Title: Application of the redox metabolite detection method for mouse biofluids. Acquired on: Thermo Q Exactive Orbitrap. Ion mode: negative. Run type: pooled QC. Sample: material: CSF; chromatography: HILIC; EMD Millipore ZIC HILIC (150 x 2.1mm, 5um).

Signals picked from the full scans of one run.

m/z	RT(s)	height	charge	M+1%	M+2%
349.042	773	3.7e4	-	-	-
237.871	773	2.4e4	-	-	-
131.083	773	2.4e4	-	-	-
347.026	774	5.5e4	-	-	-
187.966	775	4.3e4	-	-	-
345.058	775	2.5e4	-	-	-
189.004	778	2.4e5	-	-	-
140.966	778	6.5e4	-	-	-
143.035	778	2.7e4	-	-	-
167.038	778	2.3e4	-	-	-
156.955	780	2.3e4	-	-	-
134.973	784	3.6e4	-	-	-
99.009	786	1.3e5	-	-	-
244.906	786	5.6e4	-	-	-
276.932	786	3.3e4	-	-	-
312.914	786	3.3e4	-	-	-
110.025	789	2.9e5	-	-	-
90.971	789	2.5e5	-	-	-
108.046	789	2.3e4	-	-	-
100.986	791	2.1e5	-	-	-
96.978	791	7.1e4	-	-	-
173.958	791	3.4e4	-	-	-
129.092	793	1.8e5	-	-	-
93.019	793	4.2e4	-	-	-
178.096	793	3.1e4	-	-	-
147.030	795	3.5e5	-	-	-
117.019	795	2.1e5	-	-	-
105.019	795	1.7e5	-	-	-
88.988	795	4.6e4	-	-	-
144.030	795	2.5e4	-	-	-
127.004	797	2.1e5	-	-	-
150.002	797	3.7e4	-	-	-
134.047	797	2.7e4	-	-	-
320.896	800	3.7e4	-	-	-
166.957	800	2.8e4	-	-	-
306.985	801	3.6e4	-	-	-
312.902	804	2.4e4	-	-	-
172.958	806	2.9e5	-	-	-
96.978	806	8.3e4	-	-	-
155.071	806	3.7e4	-	-	-
232.925	808	5.3e4	-	-	-
169.087	808	4.1e4	-	-	-
158.976	808	2.4e4	-	-	-
345.058	812	6.3e4	1	13	-
89.024	813	4.1e5	-	-	-
96.977	813	7.4e4	-	-	-
306.985	815	4.0e4	-	-	-
199.098	815	3.3e4	-	-	-
134.047	815	2.9e4	-	-	-
96.009	815	2.8e4	-	-	-
167.038	815	2.4e4	-	-	-
173.046	815	2.3e4	-	-	-
135.030	817	3.3e5	1	5	-
246.930	817	6.6e4	1	19	-
298.914	817	4.1e4	-	-	-
280.904	817	3.1e4	-	-	-
131.071	817	2.7e4	-	-	-
115.076	819	4.1e5	-	-	-
94.993	819	1.2e5	-	-	-
277.144	819	2.6e4	-	-	-
183.103	821	3.2e4	-	-	-
140.978	824	1.4e5	-	-	-
194.940	824	3.4e4	-	-	-
442.932	824	2.9e4	-	-	-
260.929	824	2.6e4	-	-	-
89.024	826	4.1e5	-	-	-
122.033	826	3.5e4	-	-	-
112.999	826	2.7e4	-	-	-
306.985	827	8.6e4	-	-	-
117.056	828	2.9e4	-	-	-
134.047	828	2.8e4	-	-	-
152.989	828	2.8e4	-	-	-
223.134	828	2.8e4	-	-	-
288.887	828	2.5e4	-	-	-
163.113	828	2.3e4	-	-	-
213.982	830	3.4e4	-	-	-
347.026	830	3.1e4	-	-	-
188.955	830	2.4e4	-	-	-
174.955	832	2.6e4	-	-	-
90.971	835	2.4e5	-	-	-
154.947	835	1.1e5	-	-	-
157.051	835	2.4e4	-	-	-
89.024	839	3.7e5	-	-	-
96.977	839	7.5e4	-	-	-
394.965	840	1.4e5	-	-	-
116.960	840	4.4e4	-	-	-
169.087	840	3.7e4	-	-	-
145.087	840	2.6e4	-	-	-
180.958	842	9.0e4	-	-	-
117.019	844	2.2e5	-	-	-
92.025	844	3.3e4	-	-	-
166.044	844	2.4e4	-	-	-
130.051	844	2.3e4	-	-	-
110.025	845	2.7e5	-	-	-
100.986	845	2.3e5	-	-	-
93.019	845	4.5e4	-	-	-
96.977	847	7.8e4	-	-	-
185.091	847	3.2e4	-	-	-
173.082	847	3.0e4	-	-	-
138.942	847	2.9e4	-	-	-
